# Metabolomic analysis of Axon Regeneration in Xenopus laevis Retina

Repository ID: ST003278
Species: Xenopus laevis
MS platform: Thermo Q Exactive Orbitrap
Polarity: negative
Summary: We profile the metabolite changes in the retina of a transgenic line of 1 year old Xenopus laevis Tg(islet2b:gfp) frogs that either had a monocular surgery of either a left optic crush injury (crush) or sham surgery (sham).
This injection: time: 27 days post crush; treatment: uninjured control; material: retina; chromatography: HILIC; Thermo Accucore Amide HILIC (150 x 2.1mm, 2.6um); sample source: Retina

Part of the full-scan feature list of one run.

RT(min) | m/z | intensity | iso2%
11.49 | 202.9870 | 2.8e3 | -
11.51 | 134.8639 | 2.5e4 | -
11.51 | 161.8415 | 8.9e3 | -
11.51 | 170.8325 | 5.4e3 | -
11.51 | 130.9563 | 3.4e3 | -
11.51 | 232.9145 | 3.3e3 | -
11.51 | 172.8295 | 3.0e3 | -
11.51 | 119.9458 | 2.9e3 | -
11.51 | 258.9161 | 2.5e3 | -
11.56 | 82.9528 | 3.0e4 | -
11.56 | 180.9724 | 2.1e4 | -
11.56 | 82.9706 | 2.1e4 | -
11.56 | 102.9556 | 1.7e4 | -
11.56 | 158.8459 | 1.7e4 | -
11.56 | 170.8701 | 1.7e4 | -
11.56 | 119.0339 | 1.6e4 | -
11.56 | 92.0058 | 1.4e4 | -
11.56 | 166.8324 | 8.8e3 | -
11.56 | 92.9268 | 6.8e3 | -
11.56 | 94.9893 | 6.7e3 | -
11.56 | 170.9434 | 6.2e3 | -
11.56 | 187.8604 | 5.7e3 | -
11.56 | 194.9881 | 5.0e3 | -
11.56 | 140.9851 | 4.7e3 | -
11.56 | 186.8828 | 4.5e3 | -
11.56 | 129.9747 | 3.5e3 | -
11.56 | 107.9927 | 3.4e3 | -
11.56 | 421.2269 | 3.3e3 | -
11.56 | 196.9464 | 1.9e3 | -
11.56 | 148.0065 | 1.8e3 | -
11.56 | 211.0647 | 1.7e3 | -
11.65 | 87.7166 | 2.0e3 | -
11.72 | 158.9902 | 5.5e3 | -
11.74 | 161.8415 | 2.3e4 | -
11.74 | 82.9706 | 2.2e4 | -
11.74 | 257.8192 | 2.1e4 | -
11.74 | 187.8604 | 2.1e4 | -
11.74 | 208.9342 | 2.0e4 | -
11.74 | 255.8221 | 2.0e4 | -
11.74 | 174.9554 | 1.9e4 | -
11.74 | 136.8621 | 1.7e4 | -
11.74 | 159.8443 | 1.6e4 | -
11.74 | 92.0058 | 1.6e4 | -
11.74 | 119.0339 | 1.5e4 | -
11.74 | 166.8324 | 1.5e4 | -
11.74 | 127.0002 | 1.4e4 | -
11.74 | 189.8574 | 1.4e4 | -
11.74 | 128.9585 | 1.4e4 | -
11.74 | 163.8386 | 1.4e4 | -
11.74 | 248.9605 | 1.4e4 | -
11.74 | 92.9268 | 1.1e4 | -
11.74 | 170.8701 | 1.1e4 | -
11.74 | 188.9712 | 9.8e3 | -
11.74 | 94.9238 | 8.8e3 | -
11.74 | 259.8163 | 7.6e3 | -
11.74 | 172.8672 | 7.5e3 | -
11.74 | 180.8990 | 7.2e3 | -
11.74 | 136.8609 | 7.1e3 | -
11.74 | 105.9593 | 6.9e3 | -
11.74 | 170.9435 | 6.7e3 | -
11.74 | 194.9881 | 6.3e3 | -
11.74 | 104.9527 | 5.8e3 | -
11.74 | 93.0067 | 5.8e3 | -
11.74 | 258.9162 | 5.3e3 | -
11.74 | 262.9762 | 5.0e3 | -
11.74 | 316.9480 | 5.0e3 | -
11.74 | 135.9700 | 4.9e3 | -
11.74 | 170.8325 | 4.8e3 | -
11.74 | 184.8859 | 4.6e3 | -
11.74 | 91.0040 | 4.6e3 | -
11.74 | 129.9747 | 4.6e3 | -
11.74 | 130.9563 | 4.5e3 | -
11.74 | 119.9459 | 4.1e3 | -
11.74 | 189.9309 | 4.0e3 | -
11.74 | 381.1603 | 3.9e3 | -
11.74 | 238.9316 | 3.8e3 | -
11.74 | 257.0529 | 3.8e3 | -
11.74 | 167.9309 | 3.6e3 | -
11.74 | 172.9406 | 3.3e3 | -
11.74 | 146.9650 | 3.2e3 | -
11.74 | 264.9347 | 2.6e3 | -
11.74 | 330.9640 | 2.4e3 | -
11.74 | 87.7177 | 1.8e3 | -
11.84 | 190.9279 | 3.3e4 | -
11.84 | 170.8701 | 3.2e4 | -
11.84 | 204.9437 | 2.1e4 | -
11.84 | 174.9554 | 2.0e4 | -
11.84 | 163.8387 | 2.0e4 | -
11.84 | 127.0002 | 1.2e4 | -
11.84 | 188.9712 | 1.1e4 | -
11.84 | 258.9160 | 6.4e3 | -
11.84 | 146.9377 | 6.2e3 | -
11.84 | 218.9595 | 6.2e3 | -
11.84 | 182.8961 | 5.9e3 | -
11.84 | 203.9468 | 4.7e3 | -
11.84 | 242.9435 | 4.6e3 | -
11.84 | 129.9747 | 4.0e3 | -
11.84 | 421.2270 | 2.8e3 | -
11.84 | 159.8779 | 1.9e3 | -
11.84 | 206.9440 | 1.9e3 | -
11.89 | 82.9706 | 3.9e4 | -
11.89 | 92.0058 | 3.9e4 | -
11.89 | 218.0932 | 3.0e4 | -
11.89 | 210.0613 | 2.6e4 | -
11.89 | 201.8016 | 2.1e4 | -
11.89 | 180.9724 | 1.9e4 | -
11.89 | 128.9586 | 1.9e4 | -
11.89 | 172.8672 | 1.8e4 | -
11.89 | 119.0339 | 1.7e4 | -
11.89 | 94.9893 | 1.7e4 | -
11.89 | 92.9268 | 1.6e4 | -
11.89 | 93.0067 | 1.4e4 | -
11.89 | 180.8990 | 1.3e4 | -
11.89 | 107.9927 | 1.2e4 | -
11.89 | 89.0232 | 9.0e3 | -
11.89 | 94.9238 | 8.9e3 | -
11.89 | 186.8830 | 8.2e3 | -
11.89 | 248.9605 | 8.0e3 | -
11.89 | 219.8550 | 8.0e3 | -
11.89 | 194.9148 | 7.3e3 | -
11.89 | 221.8521 | 6.9e3 | -
11.89 | 259.8164 | 6.2e3 | -
11.89 | 170.9435 | 6.2e3 | -
11.89 | 105.9592 | 5.9e3 | -
11.89 | 191.8545 | 5.9e3 | -
11.89 | 140.9851 | 5.4e3 | -
11.89 | 286.0811 | 5.4e3 | -
11.89 | 189.9310 | 4.4e3 | -
11.89 | 138.8591 | 3.9e3 | -
11.89 | 248.8871 | 3.8e3 | -
11.89 | 262.9762 | 3.1e3 | -
11.89 | 158.9777 | 3.1e3 | -
11.89 | 223.8492 | 3.0e3 | -
11.89 | 179.9021 | 2.7e3 | -
11.89 | 210.9312 | 2.3e3 | -
11.89 | 196.9465 | 2.0e3 | -
11.91 | 136.8609 | 5.7e3 | -
11.91 | 171.8703 | 2.2e3 | -
11.93 | 173.0843 | 2.9e3 | -
11.98 | 235.0835 | 3.6e4 | -
11.98 | 255.8221 | 2.2e4 | -
11.98 | 257.8193 | 2.1e4 | -
11.98 | 155.8732 | 1.0e4 | -
11.98 | 193.8150 | 1.0e4 | -
11.98 | 188.8969 | 8.6e3 | -
11.98 | 286.0811 | 8.1e3 | -
11.98 | 167.9309 | 7.7e3 | -
11.98 | 209.0676 | 6.9e3 | -
11.98 | 212.9788 | 6.5e3 | -
11.98 | 190.8940 | 5.8e3 | -
11.98 | 135.9700 | 5.7e3 | -
11.98 | 381.1603 | 5.5e3 | -
11.98 | 214.1346 | 5.4e3 | -
11.98 | 140.9118 | 5.4e3 | -
11.98 | 157.8716 | 4.2e3 | -
11.98 | 200.1188 | 4.0e3 | -
11.98 | 142.9089 | 3.7e3 | -
11.98 | 119.9459 | 3.5e3 | -
11.98 | 209.8334 | 3.5e3 | -
11.98 | 256.9194 | 3.2e3 | -
11.98 | 126.9348 | 3.1e3 | -
11.98 | 152.8828 | 2.7e3 | -
11.98 | 150.8857 | 2.4e3 | -
11.98 | 231.0708 | 2.0e3 | -
11.98 | 206.0124 | 2.0e3 | -
11.98 | 270.0653 | 2.0e3 | -
11.98 | 128.9319 | 2.0e3 | -
11.98 | 182.0219 | 1.7e3 | -
12.00 | 92.0058 | 2.1e4 | -
12.00 | 158.8459 | 1.9e4 | -
12.00 | 119.0339 | 1.3e4 | -
12.00 | 190.9279 | 1.3e4 | -
12.00 | 170.8701 | 1.1e4 | -
12.00 | 94.9893 | 1.1e4 | -
12.00 | 204.9437 | 1.1e4 | -
12.00 | 166.8324 | 1.0e4 | -
12.00 | 172.8671 | 7.3e3 | -
12.00 | 93.0067 | 7.1e3 | -
12.00 | 184.8859 | 4.6e3 | -
12.08 | 255.8221 | 9.5e3 | -
12.08 | 188.8968 | 4.9e3 | -
12.08 | 259.8163 | 3.5e3 | -
12.12 | 190.9278 | 1.3e4 | -
12.12 | 128.9585 | 9.9e3 | -
12.12 | 155.8732 | 9.4e3 | -
12.12 | 200.1188 | 4.9e3 | -
12.12 | 344.9792 | 3.6e3 | -
12.12 | 123.9010 | 2.7e3 | -
12.14 | 221.8521 | 4.1e3 | -
12.14 | 162.9816 | 2.9e3 | -
12.15 | 244.9853 | 4.9e3 | -
12.15 | 789.4507 | 1.7e3 | -
12.17 | 158.9902 | 9.9e3 | -
12.17 | 107.9927 | 7.1e3 | -
12.17 | 228.9939 | 4.0e3 | -
12.17 | 144.9908 | 2.9e3 | -
12.19 | 180.8990 | 1.6e4 | -
12.19 | 174.9554 | 1.3e4 | -
12.19 | 188.9711 | 8.2e3 | -
12.19 | 126.8800 | 5.9e3 | -
